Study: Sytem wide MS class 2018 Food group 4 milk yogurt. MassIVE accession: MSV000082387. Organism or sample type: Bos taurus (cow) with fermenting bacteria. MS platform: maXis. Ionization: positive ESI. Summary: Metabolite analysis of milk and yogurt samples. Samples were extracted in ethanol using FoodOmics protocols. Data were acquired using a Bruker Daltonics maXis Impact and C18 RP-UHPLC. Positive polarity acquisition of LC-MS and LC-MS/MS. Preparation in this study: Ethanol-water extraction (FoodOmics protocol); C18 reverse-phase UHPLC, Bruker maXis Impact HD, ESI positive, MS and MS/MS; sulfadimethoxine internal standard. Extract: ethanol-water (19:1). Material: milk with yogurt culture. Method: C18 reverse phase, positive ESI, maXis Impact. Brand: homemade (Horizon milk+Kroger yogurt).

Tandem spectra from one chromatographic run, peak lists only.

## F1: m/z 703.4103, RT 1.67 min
masses = [703.4117, 365.1045, 458.2744, 686.3759, 241.1333, 459.2690, 173.1306, 614.4027, 216.1347];
heights = [100, 24, 15, 9, 7, 7, 6, 6, 5];

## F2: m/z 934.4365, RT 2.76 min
masses = [934.4341, 746.3558, 787.3794, 688.3156, 500.2391, 670.3065, 429.1983, 769.3757, 599.3027, 617.2758, 747.3609, 788.3805, 282.1435, 652.2877, 689.3205, 300.1559, 751.3580, 770.3759, 581.2629, 728.3459, 302.1393, 470.2277, 264.1347, 671.3104, 600.3049, 411.1826, 748.3589, 548.2572, 199.1089, 600.2700, 401.1954, 501.2378, 482.2224, 387.1888, 430.1982, 564.2401];
heights = [100, 57, 40, 35, 35, 30, 28, 27, 26, 21, 21, 20, 16, 16, 15, 11, 11, 10, 10, 10, 10, 10, 9, 9, 9, 9, 8, 8, 8, 8, 8, 7, 7, 7, 7, 7];

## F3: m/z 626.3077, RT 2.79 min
masses = [623.0306, 624.0353, 384.2731, 541.0125, 512.3337, 559.0178, 241.0826, 367.2443, 369.1427, 622.0370];
heights = [100, 25, 16, 10, 5, 5, 4, 4, 4, 4];

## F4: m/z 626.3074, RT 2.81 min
masses = [623.0330, 624.0335, 541.0073, 384.2727, 512.3334, 559.0175, 622.0367, 478.9885, 540.0069];
heights = [100, 24, 14, 12, 5, 4, 4, 4, 4];

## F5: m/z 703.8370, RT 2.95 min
masses = [527.2946, 528.2974, 518.2627, 172.1090, 187.0710, 340.1604, 226.1185, 597.2643, 372.1519, 405.7108, 642.3231, 518.7690, 269.1247, 579.2566, 341.1487, 312.1683, 155.0826, 217.1204, 283.1428, 311.1793, 284.1251, 398.1708, 159.0788, 212.1037, 294.1568, 411.1938, 255.1425, 598.2703, 465.2957, 198.1264, 270.1058, 406.2128, 509.2359, 703.8358, 529.2984, 344.1527];
heights = [100, 40, 18, 17, 17, 16, 14, 13, 11, 11, 10, 10, 9, 9, 9, 9, 9, 8, 8, 8, 8, 8, 8, 7, 7, 7, 7, 6, 6, 6, 6, 6, 6, 5, 5, 5];

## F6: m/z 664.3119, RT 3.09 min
masses = [136.0750, 283.1449, 509.2447, 120.0818, 235.0922, 509.7450, 570.2906, 622.0305, 284.1475, 349.1371, 442.2303, 148.0613, 227.1031, 311.1364, 355.1981, 199.1075, 137.0803, 501.2363, 121.0826, 500.2486, 216.1002, 129.1039, 500.7365, 240.1362, 413.2133, 119.0481, 383.6923, 641.3620, 459.2549, 331.1213, 355.1636, 552.2766, 263.1441, 321.1835, 84.0801, 392.7024];
heights = [100, 95, 71, 62, 41, 30, 25, 24, 23, 19, 17, 16, 13, 13, 12, 12, 11, 11, 10, 9, 9, 9, 9, 8, 8, 8, 7, 7, 7, 7, 7, 7, 7, 6, 6, 6];

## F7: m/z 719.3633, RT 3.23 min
masses = [719.3624, 199.1799, 129.1018, 227.1756, 243.1438, 226.1190, 110.0718, 209.0918, 398.2029, 86.0961, 709.2761, 341.2183, 589.2916, 251.1501, 339.2027, 471.1720, 572.2158, 606.7819, 663.3268, 261.1449, 356.2284, 606.2795, 662.8217, 589.7988, 554.2105, 239.1114, 681.2838, 184.1072, 645.8390, 628.2892, 499.2526, 530.2806, 549.2542, 575.8052, 227.1205, 399.2129];
heights = [100, 37, 35, 31, 30, 29, 28, 25, 20, 19, 14, 14, 12, 11, 11, 9, 9, 9, 8, 8, 8, 8, 7, 7, 6, 6, 6, 6, 6, 6, 6, 6, 6, 6, 6, 6];

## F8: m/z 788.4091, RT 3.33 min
masses = [788.4086, 675.3253, 771.3837, 241.1280, 676.3260, 269.1217, 528.2749, 772.3840, 658.3012, 243.1328, 657.3121, 286.1470, 511.2487, 612.2977, 483.2527, 157.1078, 227.1014, 640.2905, 500.2780, 382.2057, 629.3198, 354.2155, 372.1774];
heights = [100, 7, 6, 3, 3, 2, 2, 2, 2, 1, 1, 1, 1, 1, 1, 1, 1, 1, 1, 1, 1, 1, 1];

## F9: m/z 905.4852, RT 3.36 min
masses = [329.1789, 905.4860, 428.2461, 529.2941, 770.3964, 699.3599, 788.4076, 228.1322, 598.3130, 330.1815, 752.3864, 201.1224, 173.1274, 717.3709, 511.2833, 681.3498, 478.2466, 429.2487, 705.3705, 700.3622, 616.3253, 311.1687, 771.3991, 789.4088, 530.2962, 580.3044, 200.1371, 101.0705, 577.3143, 599.3159, 499.2463, 753.3874, 869.4648, 400.2520, 371.1914, 442.2278];
heights = [100, 52, 44, 35, 27, 26, 24, 20, 19, 17, 16, 14, 13, 13, 13, 13, 12, 12, 12, 12, 11, 11, 11, 11, 10, 10, 9, 9, 9, 8, 8, 8, 8, 6, 6, 6];

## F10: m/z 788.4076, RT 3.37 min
masses = [788.4073, 771.3890, 675.3281, 244.1282, 676.3186, 772.4058];
heights = [100, 6, 6, 5, 4, 4];

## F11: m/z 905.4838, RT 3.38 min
masses = [329.1786, 428.2464, 905.4834, 529.2927, 228.1324, 699.3601, 770.3973, 330.1822, 173.1259, 788.4052, 201.1208, 598.3131, 311.1687, 681.3488, 752.3846, 511.2806, 771.4004, 478.2436, 717.3704, 705.3671, 101.0707, 577.3140, 200.1369, 312.1521, 429.2473, 499.2494, 580.3005, 599.3146, 616.3237, 789.4129, 530.2935, 272.1244, 700.3669, 371.1884, 887.4714, 753.3857];
heights = [100, 38, 34, 30, 26, 25, 20, 19, 18, 17, 16, 15, 14, 11, 11, 11, 10, 10, 9, 9, 9, 8, 8, 8, 8, 8, 7, 7, 7, 7, 7, 7, 7, 6, 6, 6];

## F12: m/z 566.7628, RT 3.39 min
masses = [136.0743, 207.1102, 235.1057, 120.0797, 129.1005, 283.1417, 355.1959, 362.2011, 199.1049, 240.1328, 442.2245, 227.1013, 137.0775, 208.1152, 382.1722, 258.1421, 217.1141, 261.1186, 147.0747, 311.1358, 234.1054, 491.2384, 424.2112, 356.1976, 284.1454, 233.1281, 84.0794];
heights = [100, 58, 44, 43, 28, 20, 19, 17, 16, 15, 13, 12, 10, 9, 8, 7, 6, 6, 5, 5, 5, 5, 5, 4, 4, 4, 4];

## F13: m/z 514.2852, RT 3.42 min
masses = [244.1264, 129.1003, 284.1363, 147.0749, 130.0491, 256.1411, 84.0808, 355.1931, 231.1215, 244.1602, 324.1551, 104.0520, 227.0986, 393.2080, 397.2199, 423.2148, 294.1385, 307.1278, 169.1303, 385.2240, 101.0703, 342.1672, 181.0977, 354.2120, 226.1150, 245.1279, 277.1165, 187.1056, 364.1795, 372.2186, 384.7213, 497.2752, 148.0789, 159.0867, 70.0643, 405.2020];
heights = [100, 57, 38, 33, 17, 16, 15, 15, 15, 13, 13, 12, 12, 12, 12, 11, 11, 10, 9, 9, 9, 9, 9, 8, 8, 8, 8, 7, 7, 7, 6, 6, 6, 6, 6, 6];

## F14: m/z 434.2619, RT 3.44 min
masses = [244.1250, 147.0741, 129.1000, 216.1307, 315.1977, 130.0479, 227.0992, 428.2812, 369.2449, 169.1311, 297.1860, 353.2120, 84.0799, 245.1289, 70.0651, 313.1825, 256.1617, 270.1763, 412.2497, 183.1449, 198.1218, 254.1458, 211.1427, 159.0903, 181.1318, 325.2194, 217.1329, 210.1559, 429.2804, 197.1247, 238.1512, 253.1525, 130.1038, 148.0764, 400.2893, 120.0785];
heights = [100, 60, 52, 38, 27, 26, 25, 22, 21, 18, 17, 17, 16, 15, 15, 13, 13, 13, 13, 9, 9, 9, 8, 8, 8, 7, 7, 7, 7, 6, 6, 6, 6, 6, 6, 5];

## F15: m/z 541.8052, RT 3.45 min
masses = [244.1253, 147.0742, 216.0946, 216.1301, 245.1285, 530.2855, 129.1001, 130.0480, 227.0989, 512.2739, 303.1246, 431.2176, 531.2885, 70.0655, 105.0640];
heights = [100, 39, 17, 17, 15, 13, 11, 10, 9, 7, 7, 5, 5, 5, 4];

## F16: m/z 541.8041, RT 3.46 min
masses = [244.1248, 147.0737, 216.1309, 216.0945, 530.2838, 245.1273, 129.0996, 130.0474, 227.0985, 512.2723, 303.1253, 70.0655, 105.0643, 198.1195, 531.2859];
heights = [100, 40, 20, 20, 15, 13, 13, 12, 11, 9, 8, 7, 6, 5, 5];

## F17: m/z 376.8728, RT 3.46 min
masses = [129.1002, 159.0893, 130.0629, 84.0796, 256.1394, 284.1345, 226.1502, 125.0695, 181.0952, 86.0955, 84.0443, 236.1355, 248.1539, 70.0663, 225.1326, 208.1038, 272.1726, 170.0570, 180.1108, 209.0894, 130.1042, 187.0832, 104.0508, 139.0841, 285.1359, 132.0786, 254.1460, 208.1382, 345.2063, 257.1411, 155.0766, 227.1498, 255.1476, 233.1256, 101.1058, 144.0785];
heights = [100, 57, 39, 36, 31, 30, 21, 20, 19, 16, 15, 14, 13, 10, 10, 10, 10, 9, 8, 8, 8, 8, 8, 7, 7, 7, 7, 7, 7, 6, 6, 6, 6, 5, 5, 5];

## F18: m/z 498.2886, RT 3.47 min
masses = [244.1256, 147.0731, 129.0997, 425.2425, 130.0478, 227.0990, 326.1750, 245.1274, 84.0791, 70.0653, 327.1608, 372.1942, 169.1300, 443.2557, 198.0835, 398.2283, 426.2307, 136.0739, 344.1897, 226.1172, 424.2115, 188.1012, 415.2641, 427.2292, 216.0943, 216.1308, 170.0881, 84.0422, 309.1481, 256.1402, 148.0757, 86.0958, 197.1623, 407.2350, 183.1467, 229.1535];
heights = [100, 55, 46, 16, 16, 14, 13, 12, 12, 11, 11, 9, 9, 9, 9, 8, 7, 7, 7, 7, 6, 6, 6, 6, 6, 5, 5, 5, 5, 5, 5, 5, 5, 5, 4, 4];

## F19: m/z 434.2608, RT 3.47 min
masses = [244.1243, 129.0992, 147.0727, 216.1306, 84.0794, 130.0477, 120.0779, 70.0641, 297.1852, 159.0900, 369.2418, 315.1992, 227.0992, 353.2097, 256.1432, 245.1251, 197.1258, 231.1228, 72.0791, 84.0425, 148.0735, 226.1502, 254.1445, 169.1281, 198.1171, 211.1396, 110.0694, 354.2130, 412.2472, 141.1001, 181.0903, 313.1810, 429.2821, 228.1680, 284.1304, 197.1604];
heights = [100, 86, 68, 33, 31, 31, 26, 25, 23, 21, 20, 18, 18, 16, 15, 14, 13, 13, 13, 13, 13, 13, 12, 12, 11, 11, 11, 11, 10, 10, 9, 9, 9, 9, 9, 9];

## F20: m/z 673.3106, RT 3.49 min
masses = [136.0729, 235.1033, 207.1089, 120.0783, 382.1691, 283.1389, 355.1898, 227.0975, 133.0583, 129.1006, 240.1291, 669.3415, 570.2758, 208.1108, 401.1999, 137.0758, 216.0925, 442.2222, 232.1244, 383.1725, 236.1060, 199.1050, 284.1436, 575.3036, 311.1335, 315.1632, 121.0819, 356.1924, 670.3450, 641.3524, 552.2653, 337.1444, 459.2446, 571.2822, 233.1235, 518.2499];
heights = [100, 98, 94, 73, 40, 33, 33, 22, 21, 19, 17, 16, 15, 15, 14, 13, 12, 11, 10, 10, 10, 10, 10, 9, 9, 8, 8, 8, 8, 8, 7, 7, 6, 6, 5, 5];

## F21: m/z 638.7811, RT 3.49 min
masses = [173.1248, 129.0999, 201.1194, 275.1664, 147.0732, 489.7381, 86.0951, 292.1595, 490.2375, 130.0466, 226.0781, 589.7938, 174.1266, 438.2255, 136.0725, 355.1162, 438.1525, 539.2695, 440.2079, 327.1233, 410.1602, 590.2946, 456.1628, 428.1676, 538.7295, 84.0796, 523.2399, 311.1667, 237.1175];
heights = [100, 37, 29, 29, 20, 19, 17, 14, 11, 10, 10, 10, 9, 9, 9, 9, 8, 8, 8, 8, 7, 7, 7, 6, 5, 5, 5, 4, 4];

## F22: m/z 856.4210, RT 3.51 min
masses = [643.3147, 284.1176, 397.1992, 644.3179, 856.4216, 496.2656, 369.2049, 610.3057, 398.2022, 186.1195, 285.1207, 709.3713, 645.3206, 497.2675, 468.2709, 497.2257, 155.0780, 214.1132, 611.3076, 370.2080, 256.1236];
heights = [100, 55, 51, 38, 26, 25, 19, 12, 12, 9, 8, 8, 8, 7, 7, 7, 6, 5, 4, 4, 4];

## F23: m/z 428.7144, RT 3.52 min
masses = [284.1176, 155.0781, 186.1196, 127.0832, 148.0567, 256.1227, 141.0987, 397.1998, 130.0473, 369.2039, 285.1203, 169.0931, 102.0536, 156.0801, 214.1138, 84.0432, 247.1228, 72.0803, 86.0951, 197.1234, 70.0641];
heights = [100, 69, 48, 25, 23, 22, 22, 19, 17, 17, 17, 14, 9, 7, 7, 7, 6, 6, 5, 5, 4];

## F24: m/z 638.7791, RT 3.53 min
masses = [353.0831, 473.1230, 311.0746, 156.0734, 474.1250, 354.0870, 636.1736, 475.1227, 173.1241, 312.0770, 318.0557, 635.1699, 313.0715, 355.0845, 198.0167, 156.0092, 447.6842, 108.0425, 129.1004, 637.1727, 286.0851, 145.0455, 201.1221, 127.0364, 437.0989, 218.0207, 136.0708, 134.0587, 268.0874, 157.0742, 245.0955, 476.1267, 124.0369, 275.1639, 85.0275, 86.0954];
heights = [100, 98, 66, 50, 50, 36, 25, 21, 21, 21, 19, 18, 14, 12, 11, 11, 9, 9, 8, 7, 6, 6, 6, 6, 6, 6, 6, 5, 5, 5, 5, 5, 5, 5, 5, 4];

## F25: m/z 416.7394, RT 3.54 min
masses = [226.1129, 157.1295, 86.0950, 136.0721, 198.1185, 389.1718, 115.0838, 147.1090, 264.1277, 247.1019, 130.0833, 260.1903, 129.0986, 70.0647, 324.6814, 249.1538, 246.1169, 292.1223, 227.1163, 202.0815, 84.0792, 274.1124, 390.1753, 101.0689, 185.1236, 158.1320, 219.1071, 248.1051, 405.2031, 137.0755, 199.1209, 325.1841, 129.0620];
heights = [100, 58, 46, 44, 38, 34, 32, 29, 28, 25, 19, 19, 17, 14, 14, 14, 12, 11, 10, 9, 9, 9, 7, 6, 6, 5, 5, 5, 5, 4, 4, 4, 4];

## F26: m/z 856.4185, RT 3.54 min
masses = [643.3130, 397.1982, 284.1170, 644.3154, 496.2640, 856.4189, 369.2046, 610.3040, 398.2015, 709.3696, 186.1194, 645.3181, 497.2664, 285.1200, 497.2234, 468.2697, 214.1132, 155.0783, 611.3069];
heights = [100, 49, 48, 38, 24, 23, 17, 12, 11, 8, 8, 7, 7, 7, 6, 6, 5, 5, 4];

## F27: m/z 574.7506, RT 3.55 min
masses = [173.1242, 201.1175, 86.0950, 310.1675, 411.2143, 226.0775, 174.1265, 147.1108, 355.1169, 129.0998, 136.0728, 128.1039, 540.2536, 425.7096, 541.2516, 327.1217, 198.0811, 226.1143, 311.1685, 213.0821, 456.1603, 426.2128, 130.0830, 438.1496];
heights = [100, 17, 16, 15, 13, 11, 11, 10, 10, 9, 9, 7, 6, 6, 6, 5, 5, 5, 5, 5, 4, 4, 4, 4];

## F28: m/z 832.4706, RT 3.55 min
masses = [832.4705, 648.3543, 226.1129, 389.1719, 649.3563, 423.2494, 502.2544, 573.2887, 390.1729, 686.3699, 361.1785, 410.2263, 474.2607, 198.1188, 147.1088, 574.2922, 227.1150, 260.1900, 545.2946, 503.2544, 650.3579, 243.1382, 424.2535, 115.0843, 613.3186, 249.1519, 551.3102, 460.2049, 157.1297];
heights = [100, 45, 28, 27, 19, 13, 9, 8, 6, 4, 4, 4, 3, 3, 3, 3, 3, 3, 3, 3, 3, 2, 2, 2, 2, 2, 2, 2, 2];

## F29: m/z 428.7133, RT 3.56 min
masses = [284.1169, 155.0770, 186.1192, 127.0834, 148.0566, 141.0986, 256.1222, 369.2044, 285.1234, 169.0936, 130.0469, 397.1993, 102.0532, 72.0806, 197.1222, 187.1223, 70.0657, 214.1136, 86.0954, 156.0786, 247.1218];
heights = [100, 63, 40, 25, 21, 20, 19, 17, 15, 13, 11, 11, 9, 8, 6, 5, 5, 4, 4, 4, 4];

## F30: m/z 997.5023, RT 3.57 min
masses = [569.2831, 997.5017, 570.2861, 656.3133, 865.4511, 437.2310, 324.1502, 866.4533, 657.3175, 526.2776, 472.2340, 752.3701, 571.2877, 524.2604, 552.2585, 429.2279, 185.1627, 455.2070, 785.3572];
heights = [100, 45, 28, 21, 18, 10, 10, 8, 8, 6, 6, 6, 6, 5, 5, 4, 4, 4, 4];

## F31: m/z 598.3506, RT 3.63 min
masses = [244.1275, 147.0746, 245.1295, 227.1016, 129.1011, 130.0469, 544.3073, 216.1329];
heights = [100, 28, 15, 12, 8, 6, 4, 4];

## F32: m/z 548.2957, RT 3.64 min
masses = [244.1272, 129.1012, 147.0753, 226.1164, 216.1333, 315.2010, 297.1897, 428.2854, 354.2107, 130.0485, 369.2464, 227.1010, 70.0660, 425.2497, 256.1634, 169.1318, 84.0805, 524.3152, 115.0851, 198.1232, 197.1272, 233.1264, 245.1308, 525.3302, 356.1871, 136.0754, 407.2374, 270.1786, 389.1779, 447.2305, 243.1414, 400.2903, 412.2523, 183.1477, 311.2029, 447.7348];
heights = [100, 60, 44, 41, 38, 30, 21, 19, 17, 16, 15, 15, 14, 14, 14, 13, 12, 12, 12, 10, 10, 10, 9, 9, 9, 9, 8, 8, 8, 7, 7, 6, 6, 6, 6, 6];

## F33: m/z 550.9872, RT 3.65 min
masses = [244.1280, 129.1015, 147.0749, 226.1165, 216.1331, 315.2009, 428.2827, 425.2509, 297.1915, 130.0487, 227.1018, 169.1324, 354.2117, 524.3162, 369.2502, 245.1311, 198.1238, 233.1281, 525.3307, 256.1648, 70.0662, 429.2869, 84.0811, 115.0854, 311.2041, 356.1896, 157.1336, 197.1274, 136.0741, 407.2448, 261.1231, 270.1832, 211.1394, 341.2546, 181.1325, 400.2906];
heights = [100, 63, 44, 36, 33, 32, 22, 17, 15, 15, 15, 15, 15, 14, 14, 13, 11, 11, 10, 9, 9, 9, 9, 8, 8, 8, 7, 7, 7, 7, 7, 7, 6, 6, 6, 6];

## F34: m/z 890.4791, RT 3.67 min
masses = [470.2222, 569.2900, 890.4794, 587.3007, 658.3378, 488.2331, 452.2125, 300.1546, 759.3837, 171.1121, 570.2931, 640.3282, 471.2257, 300.1187, 872.4691, 551.2814, 741.3744, 588.3049, 659.3388, 143.1177, 399.1862, 559.2725, 460.2369, 760.3884, 359.1900, 369.1747, 541.2600, 489.2357, 453.2168, 282.1074, 272.1600, 387.1857, 442.2285, 641.3289, 742.3758, 399.2210];
heights = [100, 88, 86, 55, 53, 50, 48, 38, 38, 35, 32, 26, 26, 22, 22, 21, 21, 20, 20, 20, 19, 18, 16, 15, 15, 14, 14, 13, 13, 13, 12, 12, 12, 12, 11, 11];

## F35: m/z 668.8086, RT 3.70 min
masses = [215.1384, 498.2113, 243.1329, 498.7117, 449.2242, 244.1348, 417.2461, 197.1278, 216.1427, 547.7493, 449.7276, 499.2166, 617.3245, 548.2462, 342.2014, 212.1015, 489.7004, 546.2845, 70.0664, 225.1225, 441.6675, 129.0660, 288.2034, 86.0959, 281.1238];
heights = [100, 77, 60, 33, 18, 13, 12, 12, 11, 11, 11, 11, 8, 8, 8, 7, 6, 6, 6, 5, 5, 4, 4, 4, 4];

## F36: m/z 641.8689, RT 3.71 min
masses = [244.1287, 147.0754, 173.1283, 245.1322, 201.1235, 129.1014, 130.0491, 227.1027, 216.0961, 216.1313, 303.1262];
heights = [100, 32, 16, 16, 7, 7, 6, 5, 5, 4, 4];

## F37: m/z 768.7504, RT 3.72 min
masses = [244.1299, 245.1317, 147.0741, 227.1029, 504.2437, 354.2131, 169.1350, 246.1381, 590.3208, 652.3271, 427.2608, 514.7813, 752.4031, 407.2047, 505.2525];
heights = [100, 16, 14, 14, 9, 8, 5, 5, 5, 5, 4, 4, 4, 4, 4];

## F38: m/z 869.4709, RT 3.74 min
masses = [699.3652, 355.1619, 869.4736, 454.2294, 624.3336, 700.3690, 226.1188, 525.2662, 737.4200, 567.3143, 625.3376, 738.4220, 455.2329, 596.3379, 356.1627, 682.3373, 568.3149, 526.2664, 709.4249, 426.2329, 786.3333, 372.1852, 597.3421, 227.1203, 701.3730, 683.3459, 246.1429, 198.1233, 497.2718, 474.2576, 396.2210, 607.3138, 115.0867, 412.1817, 338.1340, 437.2007];
heights = [100, 91, 83, 79, 62, 46, 45, 41, 40, 40, 32, 26, 23, 21, 20, 16, 16, 13, 13, 13, 10, 9, 8, 8, 8, 7, 7, 7, 7, 7, 7, 7, 6, 6, 6, 6];

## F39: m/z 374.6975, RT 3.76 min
masses = [136.0755, 181.0966, 292.1290, 86.0974, 137.0781, 132.1029, 227.1038, 147.0447, 275.1039, 202.0856, 258.0731, 119.0487, 241.0812, 84.0446, 70.0664, 169.1358];
heights = [100, 33, 12, 8, 8, 7, 7, 6, 6, 5, 5, 4, 4, 4, 4, 4];

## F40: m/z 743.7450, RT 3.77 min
masses = [328.2230, 292.1291, 197.1284, 136.0760, 169.1334, 421.1723, 181.0976, 244.1286, 457.2645, 231.1704, 275.1022, 280.1647, 617.2920, 209.0920, 329.2274, 439.2567, 258.1069, 326.1701, 404.1451, 518.2256, 147.0760, 199.1082];
heights = [100, 57, 43, 41, 38, 37, 28, 27, 23, 21, 12, 12, 8, 8, 8, 8, 7, 6, 6, 5, 5, 4];
